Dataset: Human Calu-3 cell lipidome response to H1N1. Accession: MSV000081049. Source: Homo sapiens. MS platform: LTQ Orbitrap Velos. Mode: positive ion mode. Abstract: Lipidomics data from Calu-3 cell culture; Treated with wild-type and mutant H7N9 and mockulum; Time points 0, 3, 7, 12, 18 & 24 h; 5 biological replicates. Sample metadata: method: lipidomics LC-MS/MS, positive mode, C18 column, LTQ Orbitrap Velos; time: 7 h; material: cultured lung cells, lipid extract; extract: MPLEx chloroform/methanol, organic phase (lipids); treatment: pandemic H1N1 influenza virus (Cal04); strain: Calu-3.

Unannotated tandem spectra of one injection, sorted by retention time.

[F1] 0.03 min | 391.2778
**short, 0-5%** 350.8369	373.0640
**medium, 5-25%** 166.9214	261.0782
**tall, 25-100%** 113.0366	148.9495	279.0602

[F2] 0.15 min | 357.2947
**short, 0-5%** 177.0413	276.8116	279.9525	286.8047	288.8052	298.8422	301.8252	331.8719	343.8840
**medium, 5-25%** 115.0375	227.9219	278.8095	317.8562	326.8488	333.8877
**tall, 25-100%** 267.9637	316.8536

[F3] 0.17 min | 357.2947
**short, 0-5%** 71.0359	244.0602	256.9229	269.0589	287.0596	295.1442	312.9918	330.0941	331.0643
**medium, 5-25%** 132.9554	227.0692	312.0897	315.9080	339.0831	340.2140
**tall, 25-100%** 114.9694	245.1743

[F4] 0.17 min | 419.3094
**short, 0-5%** 106.8934	120.9807	122.9787	207.0149	229.9207	244.9209	287.1697	347.7290	364.8997	365.8990	373.8850	378.7347	402.7852
**medium, 5-25%** 111.0899	138.9906	140.9889	156.9462	328.8462	330.8456	351.7279	367.7416	368.7407	375.7390	383.9532	392.7900	396.7861	396.9150	410.7848
**tall, 25-100%** 149.0213	318.8518	320.8498	363.8956	365.7431	369.7393	379.7345	409.7812

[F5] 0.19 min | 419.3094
**short, 0-5%** 193.1600	265.1390	299.1523	328.1131	338.0939	342.9716	347.0343	359.2768	359.9544	373.2631	376.0600	383.3225	384.4350	396.7304	397.7179	403.1154	410.9152
**medium, 5-25%** 85.0981	148.9671	279.0499	334.9120	361.3339	374.1612	374.8062	376.8861	378.2321	378.9331	393.0446	402.1032	406.8088	409.7249
**tall, 25-100%** 127.1360	275.0373	293.1980	391.8422	401.1120

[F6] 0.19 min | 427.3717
**short, 0-5%** 141.1626	286.8307	318.8528	348.0645	354.9035	356.8642	373.1104
**medium, 5-25%** 102.0901	136.0598	147.0625	164.9183	269.2073	371.8842	372.8815
**tall, 25-100%** 101.0584	111.0425	129.0528

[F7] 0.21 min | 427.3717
**short, 0-5%** 111.0768	141.1829	268.3343	315.2194	381.6743	382.7464	400.1224	409.1189	410.1638
**medium, 5-25%** 128.9464
**tall, 25-100%** 269.1246	287.1003

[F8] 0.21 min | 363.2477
**short, 0-5%** 137.9472	161.8007	207.2572	229.9207	244.9589	264.9518	275.7737	304.8348	317.8477	333.7202	350.1294
**medium, 5-25%** 128.9512	144.9256	200.8596	241.9140	262.7970	271.9603	275.9328	276.8098	282.8061	292.8029	332.8443	333.8710	335.8867	354.8678
**tall, 25-100%** 149.0211	231.9182	265.9368	280.8078	290.8032	307.8547	322.8476

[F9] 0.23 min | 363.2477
**short, 0-5%** 135.0134	269.3041	290.2599	290.9906	292.2657	300.1098	303.1721	305.0086	305.9275	307.2729	317.1101	320.8864	328.9687	335.8600
**medium, 5-25%** 148.9485	265.1000	317.9890	318.8510	321.7972	336.7999	345.0231	345.8222
**tall, 25-100%** 99.0846	247.0444

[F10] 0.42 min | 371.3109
**short, 0-5%** 353.3065
**medium, 5-25%** 138.9909	147.0629	195.0326	276.8122	278.8103	285.0047	316.8544	355.0648	358.8917	361.9530
**tall, 25-100%** 101.0584	111.0426	129.0528	348.8982

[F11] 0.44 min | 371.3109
**short, 0-5%** 111.0477	307.8687	330.2257	352.9779	354.0750
**medium, 5-25%** 128.9838	146.9059	355.0606
**tall, 25-100%** 241.0357	259.1254

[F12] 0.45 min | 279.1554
**medium, 5-25%** 95.0846	181.0684	207.9648	210.1171	229.9201	243.2038	252.8447	253.3079	255.9136	261.2181	266.9282
**tall, 25-100%** 149.0211	279.1588
